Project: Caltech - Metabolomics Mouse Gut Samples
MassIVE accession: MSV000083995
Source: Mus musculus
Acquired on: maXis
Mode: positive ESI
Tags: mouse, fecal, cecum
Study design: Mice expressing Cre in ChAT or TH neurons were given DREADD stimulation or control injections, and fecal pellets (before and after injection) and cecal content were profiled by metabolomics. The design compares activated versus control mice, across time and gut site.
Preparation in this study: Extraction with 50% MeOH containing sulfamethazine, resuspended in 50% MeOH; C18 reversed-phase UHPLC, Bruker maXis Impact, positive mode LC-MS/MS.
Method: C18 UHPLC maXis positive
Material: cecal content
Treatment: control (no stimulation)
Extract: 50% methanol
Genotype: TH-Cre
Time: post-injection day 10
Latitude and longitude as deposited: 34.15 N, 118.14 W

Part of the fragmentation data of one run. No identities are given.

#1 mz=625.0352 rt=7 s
622.0291 (100), 623.0317 (19), 540.0062 (13), 477.9898 (5), 558.0182 (4), 475.9945 (3), 393.9714 (3), 455.9882 (3), 415.9745 (2), 413.9785 (2), 331.9528 (2), 541.0084 (2), 289.9428 (1)

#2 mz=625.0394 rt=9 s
622.0287 (100), 623.0314 (19), 540.0063 (12), 477.9889 (5), 558.0167 (4), 475.9931 (3), 393.9692 (2), 455.9865 (2), 413.9781 (2), 415.9726 (1), 541.0103 (1), 331.9521 (1)

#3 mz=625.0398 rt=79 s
622.0293 (100), 623.0315 (20), 540.0066 (12), 477.9900 (5), 558.0159 (4), 475.9950 (3), 393.9714 (3), 455.9872 (2), 415.9722 (2), 541.0093 (2), 331.9545 (1), 413.9745 (1), 351.9611 (1)

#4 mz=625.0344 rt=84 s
622.0292 (100), 623.0319 (18), 540.0065 (12), 477.9897 (4), 558.0181 (4), 475.9942 (3), 393.9707 (3), 455.9854 (2), 413.9759 (2), 415.9731 (2), 541.0073 (2), 331.9511 (1), 351.9585 (1)

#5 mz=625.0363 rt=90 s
622.0285 (100), 623.0319 (19), 540.0058 (12), 477.9902 (4), 558.0166 (3), 475.9935 (3), 393.9701 (3), 455.9881 (2), 541.0068 (2), 413.9776 (2), 415.9737 (2), 331.9531 (2), 351.9589 (1), 289.9432 (1)

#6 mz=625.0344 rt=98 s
622.0289 (100), 623.0320 (19), 540.0057 (12), 477.9897 (4), 558.0173 (4), 393.9699 (3), 475.9914 (2), 413.9769 (2), 455.9892 (2), 415.9735 (2), 541.0106 (2), 331.9536 (1)

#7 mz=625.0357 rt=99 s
622.0289 (100), 623.0323 (18), 540.0068 (11), 477.9903 (4), 558.0181 (3), 455.9859 (2), 393.9704 (2), 475.9945 (2), 413.9789 (2), 541.0096 (1), 415.9729 (1)

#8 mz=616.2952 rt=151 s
540.0090 (100), 558.0113 (62), 287.0965 (61), 217.1172 (59), 455.9891 (50), 477.9908 (34), 393.9748 (30), 351.9555 (30), 475.9926 (27), 415.9703 (26), 172.0741 (25), 288.0999 (21), 289.9485 (20), 201.1249 (18)

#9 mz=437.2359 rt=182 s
437.2343 (100), 120.0795 (13), 173.1312 (9), 86.0966 (7), 212.1202 (6), 84.0821 (6), 357.1794 (5), 258.1229 (5)

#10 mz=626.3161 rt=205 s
623.0323 (100), 624.0334 (27), 541.0065 (10), 622.0280 (5), 559.0186 (4), 476.9972 (3), 478.9928 (3), 477.9890 (3), 456.9883 (2), 245.1140 (2), 540.0086 (2), 270.1842 (2), 455.9905 (2), 136.0750 (2)

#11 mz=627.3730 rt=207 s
624.0370 (100), 245.1129 (23), 625.0385 (20), 270.1804 (18), 542.0095 (10), 171.1116 (10), 271.1857 (9), 478.9905 (8), 143.1178 (8), 129.1023 (7), 136.0756 (7), 120.0797 (5), 215.1403 (5), 173.0900 (5)

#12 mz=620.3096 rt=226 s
540.0059 (100), 477.9898 (33), 558.0179 (29), 475.9949 (27), 393.9712 (22), 455.9882 (15), 413.9781 (13), 415.9699 (13), 541.0100 (11), 331.9541 (11), 351.9602 (7), 395.9677 (6), 289.9432 (6), 457.9838 (6)

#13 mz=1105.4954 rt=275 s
485.3246 (100), 486.3263 (27), 902.3905 (11), 946.4056 (11), 1105.4962 (9), 169.0739 (9), 136.0772 (9), 770.3125 (8), 903.3842 (8), 229.1596 (7), 930.3806 (7), 928.3802 (7), 644.0160 (7), 929.3975 (6)

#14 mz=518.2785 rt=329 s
431.2461 (100), 449.2578 (60), 413.2349 (57), 467.2644 (43), 465.2510 (35), 432.2525 (28), 450.2589 (21), 414.2405 (19), 395.2280 (17), 429.2368 (13), 466.2592 (12), 495.2629 (12), 447.2412 (11), 468.2693 (10)

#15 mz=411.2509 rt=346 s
411.2509 (100)

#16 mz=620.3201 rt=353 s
540.0065 (100), 477.9902 (38), 558.0178 (36), 455.9878 (23), 475.9926 (21), 393.9698 (20), 415.9725 (15), 413.9771 (13), 541.0082 (12), 331.9542 (11), 351.9596 (8), 457.9814 (6), 395.9678 (6), 289.9418 (6)

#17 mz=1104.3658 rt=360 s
483.3445 (100), 484.3480 (27), 644.0105 (20), 485.3596 (6), 645.0154 (3), 501.3340 (2)

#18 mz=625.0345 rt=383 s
622.0292 (100), 623.0314 (18), 540.0064 (11), 477.9900 (5), 558.0163 (4), 475.9940 (3), 393.9715 (3), 455.9880 (2), 415.9710 (2), 413.9778 (2), 541.0077 (2), 331.9534 (2), 351.9604 (1)

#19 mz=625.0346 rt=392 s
622.0283 (100), 623.0319 (20), 540.0071 (12), 477.9898 (5), 558.0177 (4), 475.9952 (2), 455.9894 (2), 393.9697 (2), 541.0110 (2), 415.9726 (2), 413.9789 (1), 331.9530 (1)

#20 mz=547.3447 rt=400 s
547.3460 (100), 489.3391 (15)

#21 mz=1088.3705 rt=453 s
644.0097 (100), 467.3505 (56), 468.3487 (24), 645.0113 (11), 602.1880 (8), 469.3586 (6)

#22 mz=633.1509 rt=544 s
633.1468 (100), 184.8896 (5)

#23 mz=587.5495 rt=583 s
587.5486 (100), 585.4291 (2)

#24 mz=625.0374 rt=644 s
622.0289 (100), 623.0325 (18), 540.0062 (12), 477.9902 (5), 558.0177 (4), 475.9948 (3), 393.9703 (3), 455.9879 (2), 415.9719 (2), 331.9538 (2), 413.9775 (2), 541.0105 (2), 351.9595 (2)

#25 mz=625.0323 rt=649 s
622.0290 (100), 623.0314 (19), 540.0067 (11), 477.9895 (4), 558.0162 (4), 393.9714 (2), 455.9886 (2), 475.9941 (2), 413.9769 (2), 415.9728 (1), 541.0093 (1), 331.9542 (1), 351.9592 (1)

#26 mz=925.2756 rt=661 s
355.0681 (100), 356.0689 (51), 371.0983 (45), 299.0660 (34), 359.0275 (32), 429.0877 (31), 223.0629 (30), 357.0659 (22), 360.0314 (17), 341.0179 (17), 373.0992 (14), 285.0066 (14), 430.0861 (13), 431.0926 (12)

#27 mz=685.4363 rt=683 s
685.4384 (100), 559.5181 (1)

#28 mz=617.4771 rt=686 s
559.5193 (100), 560.5214 (35), 540.0079 (20), 477.9892 (17), 455.9833 (8), 561.5206 (8), 558.0176 (7), 331.9553 (6), 393.9686 (5), 125.9901 (4), 351.9649 (3), 413.9735 (3)

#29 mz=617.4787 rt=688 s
559.5176 (100), 540.0045 (41), 560.5206 (37), 477.9882 (16), 558.0151 (16), 475.9943 (15), 351.9591 (11), 413.9667 (10), 393.9697 (10), 615.5793 (10), 331.9560 (8), 457.9694 (5), 289.9384 (5), 373.9681 (5)

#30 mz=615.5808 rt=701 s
615.5801 (100), 107.9638 (2)

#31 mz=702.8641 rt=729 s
226.9507 (100), 158.9634 (17), 362.9257 (15), 90.9770 (6), 430.9117 (6), 294.9380 (5), 227.9500 (3), 228.9569 (1)
